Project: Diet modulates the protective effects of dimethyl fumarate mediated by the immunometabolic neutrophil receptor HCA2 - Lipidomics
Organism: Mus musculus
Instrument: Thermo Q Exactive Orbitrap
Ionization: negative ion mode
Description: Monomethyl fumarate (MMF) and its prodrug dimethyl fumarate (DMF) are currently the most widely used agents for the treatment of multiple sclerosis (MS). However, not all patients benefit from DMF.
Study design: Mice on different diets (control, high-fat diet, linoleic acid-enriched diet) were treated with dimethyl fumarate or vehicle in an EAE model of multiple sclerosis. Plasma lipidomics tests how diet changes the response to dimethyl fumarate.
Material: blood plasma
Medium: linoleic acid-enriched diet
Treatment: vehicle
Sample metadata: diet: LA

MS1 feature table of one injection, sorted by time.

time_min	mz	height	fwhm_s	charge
15.83	744.594	1.6e5	13	-
15.83	885.712	1.3e5	15	-
15.83	640.536	9.5e4	13	-
15.83	670.580	9.3e4	26	-
15.83	714.845	5.0e4	19	-
15.83	874.866	4.7e4	12	-
15.83	953.698	4.3e4	12	-
15.83	589.903	3.9e4	17	-
15.83	632.927	3.8e4	15	-
15.87	816.615	7.8e5	16	1
15.87	806.610	6.6e5	25	1
15.87	798.595	4.1e5	19	1
15.87	802.515	2.5e5	13	-
15.87	848.641	1.8e5	20	1
15.87	884.601	1.8e5	12	-
15.87	875.659	1.7e5	39	1
15.87	663.615	8.2e4	32	-
15.92	728.644	1.1e6	13	1
15.92	932.795	6.3e5	13	1
15.92	752.604	4.2e5	13	1
15.92	790.599	2.6e5	20	1
15.92	800.517	2.4e5	13	-
15.92	698.632	2.1e5	13	-
15.92	768.553	1.5e5	16	-
15.92	945.689	1.4e5	13	1
15.92	900.671	9.0e4	16	-
15.92	1675.545	4.5e4	17	-
15.98	1185.616	1.1e6	17	1
15.98	830.675	1.0e6	13	-
15.98	958.684	1.0e6	13	1
15.98	652.590	9.7e5	17	1
15.98	868.690	8.4e5	15	1
15.98	1253.602	8.1e5	20	1
15.98	780.594	7.8e5	13	1
15.98	1321.589	7.0e5	17	1
15.98	877.704	6.1e5	16	1
15.98	606.584	5.7e5	17	1
15.98	784.669	5.0e5	10	-
15.98	880.667	4.8e5	13	1
15.98	1389.577	4.4e5	23	1
15.98	1646.353	4.2e5	10	1
15.98	1714.340	4.0e5	10	1
15.98	1782.327	3.8e5	10	1
15.98	1026.672	3.5e5	13	-
15.98	1850.314	3.1e5	15	1
15.98	1039.612	2.9e5	17	1
15.98	1457.564	2.8e5	23	1
15.98	903.638	2.7e5	17	1
15.98	1918.300	2.6e5	13	1
15.98	971.624	2.6e5	17	1
15.98	1987.292	2.3e5	12	1
15.98	862.669	2.0e5	12	1
15.98	1066.628	1.9e5	15	1
15.98	1107.600	1.9e5	20	1
15.98	1064.659	1.9e5	15	-
15.98	1335.606	1.8e5	25	-
15.98	1134.616	1.7e5	17	1
15.98	1403.592	1.6e5	23	-
15.98	1132.645	1.6e5	17	-
15.98	2122.258	1.6e5	15	-
15.98	1221.822	1.6e5	10	-
15.98	2054.272	1.5e5	12	1
15.98	907.687	1.5e5	19	-
15.98	696.617	1.4e5	12	-
15.98	1593.539	1.4e5	26	1
15.98	837.648	1.3e5	23	-
15.98	889.708	1.3e5	30	-
15.98	2190.245	1.3e5	12	1
15.98	1202.603	1.2e5	23	1
15.98	998.643	1.2e5	17	1
15.98	2124.265	1.1e5	12	-
15.98	1093.665	1.0e5	17	-
15.98	1179.598	9.2e4	12	-
15.98	957.691	9.2e4	12	-
15.98	1025.679	8.7e4	14	-
15.98	1338.576	8.7e4	20	1
15.98	1229.640	8.2e4	20	-
15.98	1161.652	8.1e4	15	-
15.98	1043.625	8.0e4	14	1
15.98	2258.232	7.7e4	12	-
15.98	1111.607	7.3e4	15	-
15.98	1298.626	7.3e4	13	-
15.98	1366.616	7.0e4	12	-
15.98	786.601	5.5e4	17	-
15.98	1042.613	5.4e4	12	-
15.98	481.463	4.2e4	26	-
15.98	1081.667	4.0e4	15	-
16.05	822.686	3.2e5	12	-
16.05	1175.587	1.6e5	17	1
16.05	662.612	1.6e5	32	-
16.05	744.558	1.5e5	14	-
16.05	708.617	1.5e5	23	-
16.05	936.676	1.5e5	14	1
16.05	1243.575	1.4e5	30	1
16.05	669.581	1.4e5	36	-
16.05	930.655	1.2e5	17	1
16.05	1270.589	1.1e5	20	1
16.05	1406.565	7.4e4	20	-
16.05	1607.555	7.1e4	37	-
16.05	1474.549	5.3e4	23	-
16.05	1433.606	4.9e4	17	-
16.05	900.716	4.8e4	36	-
16.09	668.622	3.8e5	12	1
16.09	874.658	3.0e5	36	-
16.09	1525.552	1.7e5	23	1
16.09	642.562	1.6e5	17	1
16.09	1311.560	1.4e5	20	1
16.09	1379.548	1.3e5	20	1
16.09	1539.567	1.0e5	23	1
16.09	1447.534	9.0e4	20	1
16.09	920.675	7.8e4	16	1
16.09	1472.587	6.7e4	37	-
16.09	1515.523	6.6e4	15	-
16.09	704.598	5.9e4	10	-
16.13	714.627	1.6e5	14	1
16.13	1661.528	6.8e4	17	1
16.13	1111.720	5.8e4	20	-
16.13	826.716	5.5e4	10	-
16.13	541.464	4.8e4	10	-
16.16	876.612	1.3e5	17	1
16.16	944.601	6.9e4	33	-
16.16	1012.589	6.8e4	11	-
16.21	808.625	7.4e5	13	1
16.21	956.652	2.8e5	11	-
16.21	926.612	2.1e5	13	-
16.21	1643.354	1.2e5	11	-
16.21	955.697	6.4e4	32	-
16.21	858.626	4.8e4	54	-
16.21	1333.592	4.2e4	18	-
16.25	978.650	1.2e6	13	1
16.25	886.701	1.1e6	15	1
16.25	864.673	8.4e5	16	1
16.25	1090.852	7.1e5	13	1
16.25	678.606	6.4e5	13	1
16.25	856.690	5.5e5	13	-
16.25	1010.676	4.3e5	10	-
16.25	632.600	3.8e5	13	1
16.25	1046.638	3.7e5	13	1
16.25	924.675	3.3e5	13	-
16.25	850.597	3.2e5	16	-
16.25	1114.626	2.5e5	13	1
16.25	924.615	2.3e5	13	-
16.25	892.694	2.2e5	13	-
16.25	634.616	1.9e5	16	-
16.25	900.638	1.9e5	13	-
16.25	668.578	1.6e5	13	-
16.25	956.709	1.5e5	16	-
16.25	992.661	1.5e5	13	-
16.25	1078.667	1.3e5	13	-
16.25	918.585	1.3e5	18	1
16.25	695.597	1.3e5	13	-
16.25	986.573	1.2e5	18	-
16.25	1054.560	1.1e5	16	-
16.25	604.873	5.0e4	16	-
16.25	878.591	4.7e4	13	-
16.25	928.620	4.7e4	13	-
16.25	1187.752	4.2e4	20	-
16.25	770.573	4.0e4	20	-
16.25	1197.621	3.9e4	18	-
16.31	361.164	1.1e6	15	1
16.31	824.581	6.4e5	13	1
16.31	710.634	3.8e5	13	-
16.31	892.568	3.7e5	13	1
16.31	960.560	3.1e5	16	-
16.31	1028.544	2.6e5	13	1
16.31	378.154	2.4e5	15	-
16.31	1096.532	2.3e5	13	-
16.31	577.557	1.8e5	13	-
16.31	1164.520	1.5e5	13	-
16.31	384.936	1.5e5	22	-
16.31	466.939	1.5e5	19	-
16.31	1122.548	1.0e5	16	-
16.31	429.151	8.8e4	22	-
16.31	497.139	8.3e4	25	-
16.31	496.950	7.2e4	19	-
16.31	565.126	7.1e4	25	-
16.31	632.926	6.7e4	27	-
16.31	514.894	6.6e4	16	-
16.31	660.873	5.2e4	27	-
16.31	524.898	4.9e4	13	-
16.31	442.895	4.9e4	13	-
16.31	966.572	3.9e4	17	-
16.37	588.899	8.9e5	25	1
16.37	520.911	8.2e5	19	1
16.37	688.605	6.4e5	9	1
16.37	343.995	5.3e5	22	1
16.37	664.627	4.6e5	13	1
16.37	602.915	3.6e5	25	1
16.37	452.924	3.6e5	19	-
16.37	682.638	3.4e5	19	-
16.37	534.927	3.1e5	22	-
16.37	922.694	2.0e5	22	1
16.37	578.871	1.8e5	19	-
16.37	510.882	1.6e5	19	-
16.37	820.647	1.5e5	22	1
16.37	1510.938	1.4e5	15	1
16.37	700.605	1.4e5	16	-
16.37	315.042	1.3e5	22	-
16.37	311.202	7.2e4	25	-
16.37	580.868	6.9e4	13	-
16.37	633.114	6.7e4	25	-
16.37	592.886	6.1e4	19	-
16.37	616.930	5.9e4	23	-
16.37	988.584	5.5e4	23	-
16.37	701.102	5.5e4	30	-
16.37	548.943	5.0e4	19	-
16.37	990.680	4.8e4	15	-
16.37	1144.640	4.6e4	15	-
16.37	700.912	4.3e4	16	-
16.42	656.887	4.8e5	28	1
16.42	724.875	3.6e5	28	1
16.42	666.642	2.6e5	9	-
16.42	670.903	2.4e5	25	-
16.42	738.890	1.8e5	28	-
16.42	646.858	1.7e5	19	-
16.42	782.690	1.7e5	9	-
16.42	972.738	1.4e5	13	1
16.42	714.845	1.4e5	22	-
16.42	1086.732	9.8e4	12	-
16.42	782.835	9.2e4	25	-
16.42	537.902	7.9e4	28	-
16.42	564.937	6.9e4	27	-
16.42	1137.736	6.8e4	27	1
16.42	850.821	6.4e4	25	-
16.42	605.889	6.3e4	27	-
16.42	673.877	6.1e4	19	-
16.42	918.808	6.1e4	28	-
16.42	942.589	5.8e4	22	-
16.42	630.887	5.4e4	29	-
16.42	648.856	5.1e4	27	-
16.42	698.874	5.0e4	30	-
16.42	741.866	4.6e4	19	-
16.42	650.869	4.6e4	25	-
16.42	728.861	4.4e4	19	-
16.42	769.089	3.7e4	19	-
16.42	853.617	3.4e4	15	-
16.47	806.603	8.5e5	15	-
16.47	678.642	3.2e5	15	-
16.47	724.648	3.1e5	15	1
16.47	792.863	2.5e5	28	-
16.47	1018.745	2.5e5	12	1
16.47	860.851	1.9e5	25	-
16.47	928.837	1.5e5	28	-
16.47	806.877	1.5e5	28	-
16.47	874.866	1.2e5	28	-
16.47	996.823	1.2e5	28	-
16.47	786.633	1.1e5	15	1
16.47	732.595	1.0e5	12	-
16.47	1010.841	9.2e4	15	-
16.47	1095.751	7.8e4	22	1
16.47	766.862	5.1e4	16	-
16.47	752.905	4.8e4	16	-
16.47	768.901	4.5e4	25	-
16.47	986.797	4.0e4	19	-
16.52	940.800	8.8e5	12	1
16.52	791.538	8.7e5	12	1
16.52	885.709	5.9e5	16	-
16.52	706.637	5.5e5	12	1
16.52	781.510	4.9e5	16	-
16.52	808.521	4.7e5	12	-
16.52	774.559	3.7e5	12	1
16.52	1098.546	2.9e5	16	-
16.52	654.606	2.5e5	15	-
16.52	900.671	2.4e5	19	1
16.52	1234.521	2.0e5	12	-
16.52	783.508	1.8e5	16	-
16.52	833.613	1.8e5	80	-
16.52	774.528	1.8e5	12	-
16.52	1163.752	1.5e5	25	1
16.52	608.600	1.4e5	15	1
16.52	953.698	1.3e5	12	1
16.52	498.785	1.1e5	19	-
16.52	942.852	1.1e5	28	-
16.52	868.649	9.4e4	33	-
16.52	1064.812	7.9e4	25	-
16.52	1122.768	7.3e4	12	-
16.52	1089.671	7.0e4	16	-
16.52	722.631	6.1e4	22	-
16.52	1078.827	4.8e4	15	-
16.52	1185.735	3.5e4	12	-
16.57	826.679	1.2e6	13	1
16.57	826.596	1.1e6	13	1
16.57	872.683	9.5e5	16	1
16.57	894.584	5.0e5	12	1
16.57	847.694	4.6e5	16	-
16.57	962.571	4.4e5	12	-
16.57	1030.559	3.1e5	12	-
16.57	940.672	2.8e5	13	-
16.57	1166.534	2.3e5	12	-
16.57	729.546	1.5e5	13	-
16.57	932.713	1.4e5	13	-
16.57	1302.510	1.1e5	12	-
16.57	1021.684	5.5e4	12	-
16.63	715.622	7.1e5	13	1
16.63	914.688	4.5e5	20	1
16.63	896.677	2.6e5	19	1
16.63	862.656	2.4e5	27	1
16.63	898.693	1.9e5	30	1
16.68	742.658	9.3e5	17	1
16.68	808.623	6.7e5	31	1
16.68	946.808	5.7e5	17	-
16.68	766.619	3.9e5	13	-
16.68	844.688	3.5e5	16	-
16.68	882.706	3.2e5	14	-
16.68	782.507	2.3e5	23	-
16.68	1540.568	1.5e5	35	1
16.68	1608.555	9.6e4	40	-
16.68	1622.571	7.5e4	28	-
16.68	959.731	6.9e4	31	-
16.68	770.571	5.9e4	25	-
16.74	1878.342	1.0e6	14	1
16.74	914.782	9.7e5	14	1
16.74	1946.329	9.7e5	14	1
16.74	1335.602	8.1e5	24	1
16.74	2014.317	6.6e5	18	1
16.74	941.697	6.4e5	18	1
16.74	917.650	6.0e5	18	1
16.74	2082.301	5.5e5	18	1
16.74	1009.682	5.3e5	18	1
16.74	985.639	4.8e5	18	1
16.74	1077.671	4.8e5	18	1
16.74	876.681	4.5e5	18	-
16.74	680.619	4.1e5	14	1
16.74	1145.658	4.1e5	18	1
16.74	850.666	3.9e5	23	1
16.74	903.721	3.9e5	18	1
16.74	734.592	3.8e5	14	1
16.74	1213.647	3.6e5	18	1
16.74	1281.631	3.4e5	18	1
16.74	1121.613	3.3e5	18	1
16.74	1080.642	3.0e5	18	1
16.74	2150.292	3.0e5	18	1
16.74	944.670	3.0e5	18	1
16.74	1189.601	2.9e5	21	1
16.74	1012.657	2.8e5	18	1
16.74	1349.621	2.6e5	21	1
16.74	1257.587	2.5e5	24	1
16.74	748.542	2.4e5	14	1
16.74	293.176	2.3e5	24	-
16.74	1148.627	2.2e5	21	1
16.74	2218.277	2.2e5	20	1
16.74	784.501	2.2e5	14	-
16.74	1216.617	1.6e5	30	-
16.74	800.617	1.6e5	17	-
16.74	1107.682	1.5e5	18	-
16.74	1039.694	1.5e5	14	-
16.74	1868.313	1.5e5	14	-
16.74	1936.295	1.5e5	17	1
16.74	2165.310	1.4e5	20	-
16.74	1057.635	1.4e5	18	-
16.74	2028.314	1.3e5	17	-
16.74	1125.626	1.2e5	14	-
16.74	1872.331	1.2e5	17	-
16.74	1824.367	1.1e5	14	-
16.74	2072.277	1.0e5	14	-
16.74	1261.597	8.6e4	24	-
16.74	1311.640	8.5e4	20	-
16.74	1529.535	7.7e4	31	-
16.74	877.615	5.6e4	25	-
16.79	1403.591	5.3e5	27	1
16.79	1053.626	4.8e5	18	1
16.79	1471.579	3.8e5	28	1
16.79	1417.607	1.9e5	27	1
16.79	2005.291	1.7e5	14	-
16.79	1325.574	1.6e5	27	1
16.79	1189.763	1.4e5	20	1
16.79	1284.601	1.4e5	30	1
16.79	1485.593	1.4e5	31	1
16.79	2288.268	1.3e5	17	-
16.79	1352.591	1.2e5	20	-
16.79	1393.562	1.2e5	34	1
16.79	2096.317	1.2e5	20	-
16.79	1553.582	1.1e5	33	1
16.79	1243.652	1.1e5	18	-
16.79	2233.285	1.0e5	14	-
16.79	2032.303	9.9e4	14	-
16.79	1420.579	8.3e4	28	-
16.79	1407.576	5.7e4	37	-
16.85	682.636	9.9e5	14	1
16.85	888.671	6.4e5	25	1
16.85	1875.341	4.5e5	20	1
16.85	728.642	3.3e5	17	1
16.85	1943.325	2.8e5	16	1
16.85	650.609	2.1e5	14	1
16.85	1539.567	2.1e5	31	-
16.85	1607.555	1.4e5	33	-
16.85	956.659	1.4e5	21	1
16.85	1461.549	1.2e5	27	-
16.85	843.636	1.1e5	14	-
16.85	1024.646	8.1e4	25	-
16.85	1621.568	7.5e4	39	-
16.92	1104.867	1.0e6	10	1
16.92	870.704	9.2e5	10	1
16.92	1671.381	6.4e5	16	1
16.92	1060.652	5.9e5	11	1
16.92	1739.368	5.2e5	20	1
16.92	1807.354	4.6e5	16	1
16.92	1736.365	4.4e5	10	1
16.92	970.668	4.2e5	10	1
16.92	1668.377	4.2e5	10	1
